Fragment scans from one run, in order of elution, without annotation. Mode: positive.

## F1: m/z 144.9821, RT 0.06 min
{62.9311, 1.000}
{62.9741, 0.106}
{73.0859, 0.098}
{102.0218, 0.079}
{103.9602, 0.146}
{118.9763, 0.095}
{137.8473, 0.105}

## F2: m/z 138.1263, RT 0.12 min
{47.1885, 0.086}
{51.3198, 0.084}
{55.2994, 0.084}
{61.8059, 0.095}
{71.9705, 0.094}
{74.6952, 0.107}
{80.2405, 0.079}
{81.0694, 1.000}
{84.9760, 0.096}
{99.8457, 0.104}
{103.6465, 0.122}
{111.6068, 0.085}

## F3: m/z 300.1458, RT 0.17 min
{45.0337, 0.235}
{60.9605, 0.086}
{73.0465, 0.095}
{106.0627, 0.956}
{152.9135, 0.078}
{153.1978, 0.095}
{183.2216, 0.087}
{239.1887, 0.097}
{245.0613, 0.079}
{270.1059, 0.222}
{270.2724, 0.079}
{276.0358, 0.098}
{282.1377, 0.113}
{283.7325, 0.095}
{292.8614, 0.078}
{294.3275, 0.116}
{300.1429, 1.000}

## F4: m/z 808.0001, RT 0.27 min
{64.0574, 0.385}
{89.9173, 0.445}
{169.9680, 0.322}
{226.2734, 0.416}
{301.0350, 0.317}
{423.4722, 0.344}
{458.3596, 0.335}
{465.8302, 0.482}
{504.2170, 0.341}
{507.3571, 0.785}
{511.1724, 1.000}
{529.2867, 0.336}
{549.2010, 0.335}
{605.0692, 0.363}
{629.7601, 0.392}
{652.9815, 0.334}
{693.0483, 0.340}
{763.5931, 0.371}

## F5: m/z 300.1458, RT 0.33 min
{45.0367, 0.285}
{48.0086, 0.081}
{80.0466, 0.350}
{95.8736, 0.074}
{106.0638, 0.495}
{106.0992, 0.090}
{106.9626, 0.130}
{136.9992, 0.114}
{172.9882, 0.073}
{175.1368, 0.072}
{200.8651, 0.098}
{230.2743, 0.074}
{248.9897, 0.078}
{259.2907, 0.093}
{282.1285, 0.463}
{282.1829, 0.113}
{292.9990, 0.106}
{300.1461, 1.000}

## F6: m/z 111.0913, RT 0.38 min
{66.0327, 0.871}
{66.0599, 0.631}
{93.8598, 0.450}
{96.0777, 1.000}
{96.1055, 0.408}
{96.1330, 0.509}

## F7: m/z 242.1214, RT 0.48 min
{72.0238, 0.144}
{72.0540, 0.038}
{93.0647, 0.081}
{106.0625, 1.000}
{109.1204, 0.051}
{115.0376, 0.053}
{115.0616, 0.055}
{124.0876, 0.115}
{161.9801, 0.038}
{178.1248, 0.039}
{178.1488, 0.051}
{181.8790, 0.038}
{190.9368, 0.042}
{214.0858, 0.127}
{237.2008, 0.036}
{237.9116, 0.044}

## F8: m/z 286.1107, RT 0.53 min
{44.0408, 0.101}
{45.0264, 0.295}
{46.0598, 0.040}
{72.0358, 0.251}
{85.0218, 0.030}
{88.0145, 0.133}
{115.0387, 1.000}
{115.1332, 0.030}
{124.9926, 0.057}
{127.0127, 0.150}
{127.0495, 0.025}
{159.0108, 0.027}

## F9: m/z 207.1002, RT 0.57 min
{55.0094, 0.683}
{58.0580, 1.000}
{69.0211, 0.228}
{77.0274, 0.197}
{99.0918, 0.186}
{109.0813, 0.184}
{118.9577, 0.195}
{141.0739, 0.240}
{180.0144, 0.183}
{182.9628, 0.185}

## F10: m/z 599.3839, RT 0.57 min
{102.0813, 0.270}
{123.1061, 0.118}
{162.9966, 0.071}
{177.0876, 0.034}
{184.1623, 0.198}
{204.8646, 0.034}
{216.1131, 0.424}
{285.0182, 0.052}
{285.1634, 0.053}
{298.1915, 0.195}
{299.2161, 0.034}
{303.1064, 0.039}
{385.2506, 0.154}
{402.0752, 0.033}
{424.2941, 0.044}
{499.2751, 0.040}
{538.3154, 0.038}
{599.3843, 1.000}

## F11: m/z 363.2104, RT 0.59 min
{95.0788, 0.186}
{107.0811, 0.166}
{119.0761, 0.147}
{121.0594, 0.562}
{121.0938, 0.146}
{135.0776, 0.148}
{145.0591, 0.133}
{147.0742, 0.646}
{147.1056, 0.282}
{148.0771, 0.146}
{157.0937, 0.151}
{159.0734, 0.122}
{163.0657, 0.136}
{171.0718, 1.000}
{171.1086, 0.192}
{173.0896, 0.288}
{211.1017, 0.167}
{267.1678, 0.271}

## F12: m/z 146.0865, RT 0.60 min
{43.0254, 0.111}
{44.0461, 1.000}
{58.0295, 0.163}
{91.0493, 0.056}
{104.0658, 0.089}

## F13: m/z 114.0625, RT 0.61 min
{40.9654, 0.051}
{41.0347, 0.313}
{44.0478, 1.000}
{108.9793, 0.060}
{114.0620, 0.168}

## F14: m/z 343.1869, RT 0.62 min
{43.0166, 0.263}
{105.0560, 0.455}
{107.0778, 0.294}
{119.0834, 0.145}
{121.0616, 0.379}
{123.0738, 0.130}
{131.0769, 0.172}
{135.0669, 0.137}
{147.0746, 1.000}
{161.0939, 0.215}
{171.0755, 0.873}
{173.0893, 0.305}
{178.0870, 0.157}
{200.8907, 0.228}
{223.1065, 0.415}
{251.1356, 0.173}
{265.1413, 0.164}
{266.1646, 0.166}

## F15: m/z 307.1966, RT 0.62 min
{55.0137, 0.047}
{55.0487, 0.094}
{83.0811, 0.184}
{108.0973, 0.026}
{109.0958, 0.033}
{110.0907, 0.055}
{119.0784, 0.027}
{122.0916, 0.960}
{123.0747, 0.035}
{126.0926, 0.091}
{136.0963, 0.022}
{147.0759, 0.032}
{147.0962, 0.023}
{164.1040, 0.065}
{165.0986, 0.021}
{182.1122, 1.000}
{182.1959, 0.036}
{247.1760, 0.103}

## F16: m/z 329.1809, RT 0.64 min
{81.0695, 0.228}
{86.0881, 0.383}
{89.9790, 0.166}
{91.0584, 0.204}
{95.0831, 0.482}
{106.0591, 0.280}
{106.0782, 0.278}
{121.0958, 0.359}
{122.0556, 0.304}
{155.0771, 0.299}
{160.1156, 0.792}
{160.1465, 0.175}
{162.0525, 0.263}
{220.0992, 0.185}
{252.0641, 0.161}
{268.1433, 0.202}
{321.2748, 0.431}
{329.1837, 1.000}

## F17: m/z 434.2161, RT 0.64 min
{70.0637, 0.050}
{114.0876, 1.000}
{132.0979, 0.050}
{195.0595, 0.101}
{207.0610, 0.067}
{285.1063, 0.165}
{303.1215, 0.025}
{434.2146, 0.135}

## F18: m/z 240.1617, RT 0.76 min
{83.0872, 0.376}
{110.1067, 0.091}
{139.0161, 0.081}
{152.0738, 0.305}
{180.0945, 0.147}
{183.1091, 0.143}
{193.0870, 0.254}
{195.0863, 0.116}
{195.1423, 0.077}
{204.8658, 0.076}
{207.0961, 0.314}
{209.1109, 1.000}
{209.2092, 0.143}
{210.1179, 0.907}
{210.1781, 0.122}
{212.9354, 0.076}
{224.1397, 0.297}
{225.1333, 0.167}

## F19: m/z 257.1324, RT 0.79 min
{44.0494, 0.081}
{73.0653, 0.043}
{86.0585, 1.000}
{86.1176, 0.059}
{95.0476, 0.042}
{118.0260, 0.074}
{119.0918, 0.174}
{119.1147, 0.095}
{159.1915, 0.045}
{175.1422, 0.056}
{175.1704, 0.045}
{192.2399, 0.045}
{199.0612, 0.048}
{228.8980, 0.039}
{252.8001, 0.042}

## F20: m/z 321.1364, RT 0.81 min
{75.0791, 0.034}
{109.9128, 0.121}
{117.0267, 0.079}
{123.1190, 0.106}
{136.1137, 0.056}
{159.0464, 0.205}
{159.8237, 0.042}
{177.0468, 0.043}
{195.0665, 0.103}
{207.0645, 1.000}
{207.1472, 0.041}
{208.0638, 0.117}
{221.0814, 0.079}
{247.0950, 0.034}
{264.0952, 0.109}
{264.1324, 0.058}
{270.0901, 0.081}
{308.3476, 0.035}

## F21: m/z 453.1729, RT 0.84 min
{75.0657, 1.000}
{122.9179, 0.147}
{149.1365, 0.127}
{163.1028, 0.173}
{189.9999, 0.153}
{201.9754, 0.143}
{249.8323, 0.170}
{271.9937, 0.151}
{331.2612, 0.136}
{340.2710, 0.181}
{385.0793, 0.158}
{399.7109, 0.130}
{412.2201, 0.479}
{423.2286, 0.204}
{451.4737, 0.170}

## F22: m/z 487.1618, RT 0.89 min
{59.0874, 0.057}
{125.0065, 0.024}
{129.8534, 0.028}
{153.9524, 0.022}
{191.0638, 0.022}
{249.9327, 0.028}
{267.1689, 0.034}
{273.1036, 0.024}
{273.1498, 0.061}
{315.1729, 0.042}
{319.2264, 0.022}
{322.8043, 0.022}
{398.2088, 0.023}
{439.4081, 0.123}
{461.4508, 0.029}
{478.1473, 0.037}
{478.3222, 0.023}
{487.1597, 1.000}

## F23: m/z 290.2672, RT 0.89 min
{40.9646, 0.112}
{57.0345, 0.123}
{63.9205, 0.164}
{74.0618, 1.000}
{74.0923, 0.365}
{108.0861, 0.290}
{121.8602, 0.101}
{124.9637, 0.123}
{131.9717, 0.122}
{141.0900, 0.121}
{145.0600, 0.208}
{175.9874, 0.645}
{177.9827, 0.282}
{201.0546, 0.380}
{242.2463, 0.448}
{242.2937, 0.110}
{247.0185, 0.106}
{281.7036, 0.129}

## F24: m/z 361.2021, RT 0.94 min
{91.0527, 0.120}
{135.0816, 0.224}
{147.0797, 1.000}
{159.0693, 0.144}
{161.0935, 0.114}
{170.1157, 0.250}
{182.1905, 0.115}
{185.0845, 0.091}
{193.1003, 0.335}
{193.1255, 0.175}
{207.1157, 0.177}
{211.1727, 0.237}
{221.1264, 0.209}
{225.1338, 0.147}
{265.1487, 0.175}
{266.1912, 0.099}
{274.1344, 0.352}
{279.1693, 0.258}

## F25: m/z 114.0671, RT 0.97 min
{43.0274, 0.197}
{43.0496, 0.073}
{44.0520, 1.000}
{92.0978, 0.168}

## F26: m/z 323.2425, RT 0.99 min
{72.8801, 0.123}
{83.0230, 0.563}
{93.0669, 0.126}
{102.0907, 0.128}
{143.9839, 0.113}
{173.0412, 0.217}
{173.0621, 0.191}
{236.7518, 0.123}
{245.1789, 0.150}
{251.8526, 0.129}
{264.1500, 0.390}
{264.2256, 0.120}
{265.3286, 0.119}
{279.1990, 0.120}
{293.1670, 0.198}
{297.7586, 0.122}
{302.7450, 0.129}
{323.2447, 1.000}

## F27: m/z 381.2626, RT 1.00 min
{41.9113, 0.091}
{96.9909, 0.075}
{125.9494, 0.083}
{235.0116, 0.329}
{264.1519, 0.103}
{292.7507, 0.087}
{294.2991, 0.083}
{308.8826, 0.118}
{310.8653, 0.092}
{320.6827, 0.133}
{323.3433, 0.075}
{325.0908, 0.085}
{330.8714, 0.112}
{381.2595, 1.000}

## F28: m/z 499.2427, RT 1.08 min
{200.1163, 0.050}
{201.9339, 0.047}
{280.1459, 0.056}
{285.0302, 0.105}
{297.7019, 0.097}
{314.6661, 0.052}
{327.2068, 0.044}
{338.1632, 0.179}
{339.1595, 0.174}
{380.1958, 1.000}
{380.3077, 0.047}
{381.1929, 0.065}
{402.2093, 0.079}
{406.1905, 0.085}
{407.2013, 0.062}
{411.2814, 0.062}
{441.2458, 0.125}
{497.0965, 0.044}

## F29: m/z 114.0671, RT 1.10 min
{43.0299, 0.177}
{44.0511, 1.000}
{55.0555, 0.244}
{90.9718, 0.137}

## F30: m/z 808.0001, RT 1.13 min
{44.0084, 0.045}
{78.9855, 0.041}
{207.8537, 0.046}
{232.0921, 0.099}
{245.9873, 0.107}
{246.1600, 0.041}
{344.8858, 0.049}
{355.2573, 0.062}
{418.8506, 0.041}
{442.7289, 0.041}
{500.9848, 0.127}
{535.9146, 0.046}
{545.0225, 0.050}
{595.1945, 0.070}
{637.8335, 0.201}
{701.0750, 0.045}
{769.4127, 0.058}
{807.9943, 1.000}

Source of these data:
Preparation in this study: Urine frozen at -80 C; analysed by Q-TOF LC-MS/MS in positive mode; pooled group samples injected at two volumes.
Method: Q-TOF LC-MS/MS positive mode
Run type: pooled QC
Dataset: Metabolomics Workbench ST000329 - GNPS - Minimal change disease and focal segmental sclerosis in urine
Keywords: Metabolomics Workbench, ST000329, Metabolomics
